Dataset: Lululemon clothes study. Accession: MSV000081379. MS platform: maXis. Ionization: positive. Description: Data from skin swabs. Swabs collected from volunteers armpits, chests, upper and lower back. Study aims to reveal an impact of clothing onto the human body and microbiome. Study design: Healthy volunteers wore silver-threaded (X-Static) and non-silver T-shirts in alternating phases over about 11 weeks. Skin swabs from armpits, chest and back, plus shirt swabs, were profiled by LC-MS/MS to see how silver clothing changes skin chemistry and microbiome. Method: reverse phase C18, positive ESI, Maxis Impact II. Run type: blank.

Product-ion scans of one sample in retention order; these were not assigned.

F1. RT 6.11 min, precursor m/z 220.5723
105.035|88;
160.993|18;
163.077|31;
164.081|20;
165.082|20;
167.017|23;
176.115|18;
179.004|22;
181.000|10;
197.012|19;
209.014|15;
209.067|39;
211.984|21;
215.024|100;
218.076|33

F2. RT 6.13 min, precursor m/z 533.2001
105.034|94;
141.089|24;
163.076|72;
210.118|24;
213.105|28;
213.110|24;
215.023|24;
245.275|27;
249.155|36;
275.145|32;
295.137|25;
319.155|24;
347.282|24;
362.130|100;
365.130|60;
375.265|26;
391.189|28;
399.115|42;
503.135|44;
504.146|34;
521.142|47;
522.148|41

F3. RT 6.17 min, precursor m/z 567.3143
90.067|15;
137.057|15;
146.096|15;
165.087|17;
166.090|17;
171.116|14;
179.143|15;
183.142|18;
193.081|17;
293.211|20;
296.164|15;
299.198|18;
309.208|15;
339.107|15;
339.734|20;
351.145|14;
365.117|14;
369.210|14;
378.671|16;
475.798|15;
565.334|25;
567.313|100

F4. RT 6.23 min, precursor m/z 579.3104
155.093|14;
195.114|14;
209.076|14;
216.113|15;
218.126|20;
246.156|15;
297.297|16;
318.220|14;
328.678|17;
333.131|19;
351.870|17;
391.206|21;
407.231|17;
409.284|15;
414.823|16;
423.323|24;
433.259|14;
571.707|17;
576.335|17;
577.327|37;
577.357|16;
579.313|100

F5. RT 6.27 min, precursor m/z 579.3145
122.066|16;
137.092|18;
151.059|17;
167.101|16;
173.133|15;
175.078|15;
185.074|16;
191.113|16;
209.077|23;
221.237|19;
257.091|15;
283.156|24;
301.143|36;
335.140|16;
387.202|17;
391.194|18;
393.219|18;
435.199|27;
547.321|18;
561.373|16;
573.341|17;
579.311|100

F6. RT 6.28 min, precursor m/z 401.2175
95.011|27;
97.064|21;
141.021|22;
159.032|29;
160.047|22;
169.015|46;
187.019|100;
187.062|34;
197.002|22;
213.108|28;
215.020|72;
216.025|47;
233.138|25;
243.165|28;
247.181|22;
271.083|37;
272.095|23;
299.143|39;
309.142|25;
327.153|23;
346.151|25;
401.213|22

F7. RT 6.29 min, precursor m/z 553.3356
85.100|10;
125.097|12;
145.103|12;
167.100|10;
189.124|11;
193.161|10;
211.093|22;
269.140|11;
303.176|11;
343.250|15;
347.691|10;
365.229|24;
391.174|10;
393.226|16;
397.240|10;
409.226|21;
456.260|11;
491.344|11;
539.342|14;
551.333|29;
551.829|13;
553.333|100

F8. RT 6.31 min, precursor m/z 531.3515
123.120|25;
126.097|23;
127.113|27;
171.106|34;
175.112|26;
189.093|29;
201.147|29;
227.128|42;
228.091|23;
233.114|23;
245.141|52;
287.224|42;
369.226|64;
371.241|100;
387.237|86;
393.206|26;
411.750|23;
495.335|32;
513.333|77;
515.347|30;
529.827|45;
531.359|27

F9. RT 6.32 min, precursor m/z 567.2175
97.064|12;
133.089|9;
149.086|12;
173.102|11;
176.036|8;
199.133|11;
225.165|9;
245.145|9;
267.197|11;
290.205|9;
333.720|12;
347.110|20;
380.216|10;
381.250|11;
445.186|12;
473.187|9;
537.232|10;
559.877|9;
564.356|12;
565.340|10;
565.394|12;
567.222|100

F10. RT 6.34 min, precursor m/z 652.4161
155.126|10;
174.147|10;
184.073|100;
185.076|14;
189.114|13;
205.109|10;
227.122|15;
245.083|10;
279.141|10;
347.220|11;
403.294|13;
409.217|17;
421.311|10;
449.239|10;
474.892|10;
532.327|10;
553.312|10;
610.356|11;
626.841|11;
649.400|10;
650.420|13;
652.421|76

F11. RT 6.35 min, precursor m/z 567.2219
95.054|18;
109.064|16;
127.112|20;
150.068|14;
153.093|14;
179.104|14;
203.103|14;
221.152|17;
222.145|14;
245.073|14;
256.135|14;
273.167|14;
290.147|14;
319.220|16;
335.119|14;
347.107|23;
379.308|14;
422.279|14;
477.221|19;
549.805|17;
565.367|36;
567.223|100

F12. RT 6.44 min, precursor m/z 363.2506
126.144|4;
164.086|10;
173.097|19;
189.114|14;
191.179|14;
199.065|15;
223.128|21;
243.104|24;
244.055|11;
247.740|10;
261.144|15;
262.039|9;
285.172|14;
317.171|14;
319.138|16;
333.189|11;
351.187|12;
359.215|14;
359.982|11;
361.238|17;
363.251|100

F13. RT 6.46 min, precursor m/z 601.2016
137.094|11;
145.051|10;
183.102|9;
193.139|10;
193.183|15;
203.072|10;
209.144|10;
217.145|10;
233.080|18;
257.194|10;
293.191|10;
325.247|11;
348.680|10;
381.088|13;
399.282|11;
411.261|12;
453.308|11;
564.294|11;
583.438|10;
597.306|10;
599.411|10;
601.207|100

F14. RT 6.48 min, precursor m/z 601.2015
111.046|9;
133.108|9;
143.107|10;
149.092|8;
161.127|11;
163.082|8;
233.041|10;
233.076|12;
234.083|8;
243.100|9;
307.205|8;
337.163|9;
342.316|9;
372.289|10;
373.254|9;
381.094|14;
409.135|9;
460.322|9;
479.167|17;
491.361|10;
586.385|9;
601.205|100

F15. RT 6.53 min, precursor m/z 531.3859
139.142|13;
151.074|15;
175.154|15;
204.109|11;
205.089|10;
229.108|12;
232.127|12;
253.223|12;
259.066|11;
287.193|12;
290.167|11;
294.276|11;
347.216|11;
373.258|11;
379.734|11;
434.284|12;
511.312|17;
512.306|11;
513.355|11;
529.302|13;
529.372|34;
531.385|100

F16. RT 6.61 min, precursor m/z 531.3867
110.108|7;
123.116|7;
125.059|8;
160.956|7;
161.100|7;
201.116|8;
205.158|8;
209.156|9;
231.124|7;
245.144|7;
246.165|7;
281.194|7;
313.228|7;
315.177|7;
341.128|7;
385.238|7;
421.028|10;
450.354|7;
469.171|12;
495.365|7;
523.241|7;
531.387|100

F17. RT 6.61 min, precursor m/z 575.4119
101.062|5;
149.103|4;
150.063|5;
159.114|5;
165.024|4;
184.071|4;
199.158|5;
207.093|4;
261.179|4;
275.192|4;
324.188|4;
337.229|5;
346.660|4;
413.401|4;
433.272|4;
448.260|4;
484.798|4;
552.333|5;
572.465|5;
573.350|5;
573.388|7;
575.416|100

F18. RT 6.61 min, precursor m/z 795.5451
132.056|5;
143.105|6;
151.045|6;
165.131|6;
181.060|7;
213.106|5;
229.139|7;
229.160|6;
236.149|6;
267.105|5;
283.174|6;
363.015|7;
400.246|6;
483.181|5;
496.860|6;
538.266|5;
581.454|5;
641.469|7;
792.594|6;
793.466|7;
793.513|5;
795.543|100

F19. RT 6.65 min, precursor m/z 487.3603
95.052|4;
97.101|5;
111.114|5;
119.088|5;
121.107|5;
137.132|6;
149.132|4;
150.090|5;
182.071|6;
190.120|6;
202.114|4;
223.144|4;
289.154|4;
291.155|5;
301.183|5;
376.246|5;
454.353|4;
455.262|5;
456.269|4;
460.272|5;
472.391|5;
487.359|100

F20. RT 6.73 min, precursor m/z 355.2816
99.075|6;
109.076|13;
109.101|7;
113.080|7;
167.146|11;
193.122|7;
203.117|7;
232.174|11;
245.041|9;
245.131|8;
285.070|6;
293.224|9;
295.048|7;
299.249|6;
301.095|7;
331.311|10;
333.032|9;
352.347|5;
353.151|7;
353.185|11;
353.267|9;
355.280|100

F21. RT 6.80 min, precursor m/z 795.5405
117.078|8;
159.114|9;
187.120|8;
193.106|8;
243.035|9;
253.195|8;
267.151|8;
311.173|7;
323.192|7;
333.167|8;
341.175|7;
383.246|7;
386.047|7;
455.286|7;
476.263|8;
588.359|8;
607.408|8;
625.435|8;
662.361|7;
791.583|9;
793.451|12;
795.542|100

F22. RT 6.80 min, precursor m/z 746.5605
87.039|22;
89.060|22;
121.066|27;
130.066|24;
133.087|33;
151.089|20;
163.149|20;
177.118|24;
178.119|36;
183.212|22;
184.069|22;
215.066|21;
253.141|29;
265.143|21;
315.286|28;
316.291|22;
380.227|22;
418.285|23;
683.286|22;
730.534|30;
736.329|23;
746.564|100

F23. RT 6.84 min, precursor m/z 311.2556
101.067|18;
109.099|15;
121.100|17;
125.130|26;
168.135|11;
172.026|19;
255.866|11;
256.816|15;
257.234|28;
267.133|17;
273.871|17;
275.048|19;
281.202|17;
293.183|11;
294.193|10;
295.259|16;
299.259|11;
311.251|100

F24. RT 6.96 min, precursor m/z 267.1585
109.103|83;
168.036|80;
179.106|73;
179.178|100;
213.115|77;
239.072|70;
241.204|90

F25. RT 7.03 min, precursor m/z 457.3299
91.042|82;
109.103|100;
133.088|68;
135.112|77;
163.151|61;
187.155|68;
189.130|64;
203.177|70;
207.013|59;
248.203|55;
249.070|55;
287.047|84;
287.274|55;
291.077|70;
341.241|55;
369.321|77;
370.738|73;
373.669|93;
393.272|55;
415.244|55;
439.319|66;
455.197|61

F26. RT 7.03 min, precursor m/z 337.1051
167.061|15;
176.176|9;
204.129|11;
245.225|15;
263.159|15;
273.180|22;
308.893|8;
319.237|20;
322.297|9;
335.264|23;
337.105|100

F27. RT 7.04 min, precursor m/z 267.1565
141.092|20;
153.130|17;
213.123|8;
251.171|14;
267.157|100

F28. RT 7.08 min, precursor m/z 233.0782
104.938|4;
113.068|23;
151.077|18;
156.889|15;
173.036|15;
188.001|12;
192.020|15;
207.145|22;
210.922|13;
231.142|15;
233.077|100

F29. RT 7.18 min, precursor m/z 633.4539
149.018|19;
159.104|15;
191.102|14;
219.140|18;
240.024|16;
243.194|14;
263.195|16;
307.146|15;
308.156|16;
333.165|16;
347.242|15;
363.239|14;
444.360|18;
455.325|17;
457.397|15;
535.378|15;
559.409|16;
595.176|19;
612.031|14;
631.361|16;
631.400|18;
633.457|100

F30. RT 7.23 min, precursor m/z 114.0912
114.091|100

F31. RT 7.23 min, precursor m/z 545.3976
99.042|15;
108.080|25;
135.085|15;
167.110|16;
176.080|18;
177.142|19;
195.145|20;
223.039|16;
235.134|17;
247.153|18;
295.225|15;
359.205|24;
376.300|16;
379.253|16;
419.255|18;
428.196|16;
430.230|16;
480.357|22;
514.363|16;
543.160|20;
543.360|21;
545.401|100

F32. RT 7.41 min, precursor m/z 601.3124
139.066|10;
175.067|10;
175.110|9;
179.066|37;
193.128|10;
232.182|10;
259.002|9;
259.036|38;
287.102|11;
295.073|9;
315.097|18;
315.368|9;
429.294|9;
443.349|12;
499.238|20;
517.313|11;
519.776|11;
527.236|22;
528.246|10;
545.256|16;
599.412|9;
601.311|100

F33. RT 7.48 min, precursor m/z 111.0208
87.938|65;
89.004|100;
91.005|68;
95.884|50;
99.936|60

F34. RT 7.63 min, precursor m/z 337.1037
91.054|17;
191.138|13;
237.108|28;
247.044|13;
261.037|24;
271.987|21;
283.177|21;
283.271|14;
297.287|12;
321.319|14;
335.184|11;
335.217|14;
337.102|100

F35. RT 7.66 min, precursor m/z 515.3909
99.042|5;
123.081|7;
149.023|8;
171.101|6;
179.069|5;
184.073|7;
187.109|6;
189.160|5;
213.111|6;
225.114|6;
227.093|8;
241.105|5;
269.189|5;
274.162|6;
314.279|6;
339.291|5;
416.284|6;
483.755|7;
495.352|6;
497.340|6;
512.356|5;
515.392|100

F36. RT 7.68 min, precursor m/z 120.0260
98.008|74;
99.874|21;
100.013|90;
109.022|100;
111.023|86

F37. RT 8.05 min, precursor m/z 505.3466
95.067|14;
159.077|15;
211.131|10;
249.146|15;
261.118|8;
267.157|11;
298.314|7;
342.785|8;
343.172|10;
455.767|6;
458.355|11;
501.853|6;
503.152|7;
503.273|8;
503.349|6;
503.407|11;
505.348|100

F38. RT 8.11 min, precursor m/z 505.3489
93.072|21;
98.103|20;
184.790|4;
219.084|22;
469.336|21;
469.396|10;
491.076|16;
498.887|18;
502.594|12;
503.233|11;
503.354|13;
503.421|13;
505.349|100

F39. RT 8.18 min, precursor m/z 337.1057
206.134|72;
252.163|53;
312.269|17;
333.679|36;
335.260|100;
335.293|64

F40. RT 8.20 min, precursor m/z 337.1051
115.069|15;
188.055|3;
193.194|12;
194.048|15;
263.156|11;
321.315|12;
335.173|11;
337.104|100

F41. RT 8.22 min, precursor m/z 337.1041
91.077|9;
279.197|8;
298.315|10;
308.912|9;
332.892|5;
333.684|4;
335.090|6;
335.143|14;
335.154|7;
335.164|12;
335.268|12;
337.106|100

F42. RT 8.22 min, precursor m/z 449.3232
226.953|8;
288.200|12;
302.827|8;
380.333|5;
421.351|13;
425.055|21;
445.899|5;
447.237|12;
447.346|9;
449.324|100

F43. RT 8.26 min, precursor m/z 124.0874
123.092|15;
123.341|4;
124.039|9;
124.088|100

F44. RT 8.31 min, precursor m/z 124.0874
75.942|7;
124.087|100

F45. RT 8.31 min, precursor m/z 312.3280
189.163|18;
210.020|12;
249.158|24;
275.267|17;
310.309|16;
312.325|100

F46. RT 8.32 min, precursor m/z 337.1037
123.041|13;
274.066|7;
321.047|7;
321.401|3;
335.191|11;
337.105|100

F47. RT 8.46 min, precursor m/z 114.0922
101.510|15;
114.091|100

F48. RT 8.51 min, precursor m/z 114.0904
114.027|17;
114.074|14;
114.092|100

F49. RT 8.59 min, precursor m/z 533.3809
111.109|17;
113.138|13;
127.148|23;
279.164|12;
281.798|7;
284.294|9;
313.281|8;
326.966|16;
384.722|7;
389.145|12;
429.363|16;
433.255|13;
505.733|3;
530.183|9;
530.362|9;
531.238|14;
531.360|17;
531.412|14;
533.382|100

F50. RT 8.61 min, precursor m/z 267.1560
137.062|13;
267.157|100

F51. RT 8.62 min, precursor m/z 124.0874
123.091|25;
123.850|10;
123.935|7;
124.087|100

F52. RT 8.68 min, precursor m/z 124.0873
123.059|12;
123.092|22;
124.041|19;
124.087|100;
124.112|7

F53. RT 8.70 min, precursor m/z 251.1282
80.951|13;
83.048|26;
123.083|25;
137.137|16;
179.056|22;
184.141|24;
191.102|11;
191.132|11;
200.039|15;
233.902|22;
234.128|13;
235.107|19;
235.162|23;
235.208|15;
251.126|100

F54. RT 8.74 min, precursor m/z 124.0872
123.090|13;
124.050|6;
124.087|100;
124.125|7

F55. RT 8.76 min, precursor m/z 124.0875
123.093|23;
124.023|5;
124.065|4;
124.087|100;
124.152|3

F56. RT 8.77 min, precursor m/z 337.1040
97.068|15;
249.143|20;
291.159|16;
321.869|11;
322.037|8;
335.224|13;
337.108|100

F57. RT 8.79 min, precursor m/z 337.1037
81.076|17;
180.094|12;
183.132|14;
217.096|10;
238.115|15;
291.247|9;
297.163|12;
319.195|9;
321.319|11;
330.816|12;
335.188|7;
335.217|10;
337.107|100

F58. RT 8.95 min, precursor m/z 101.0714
100.506|35;
100.604|14;
101.072|100;
101.116|25;
101.166|17

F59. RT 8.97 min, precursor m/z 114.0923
95.497|4;
114.092|100

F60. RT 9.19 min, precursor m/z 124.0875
123.094|14;
124.044|4;
124.087|100;
124.114|5;
124.148|5

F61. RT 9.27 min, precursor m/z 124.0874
97.066|4;
124.087|100

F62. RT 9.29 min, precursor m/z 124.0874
83.063|4;
124.088|100

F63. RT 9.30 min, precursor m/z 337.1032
170.047|12;
190.909|11;
208.146|14;
254.128|10;
318.768|11;
323.164|11;
333.200|14;
335.137|12;
335.180|28;
335.231|13;
337.103|100
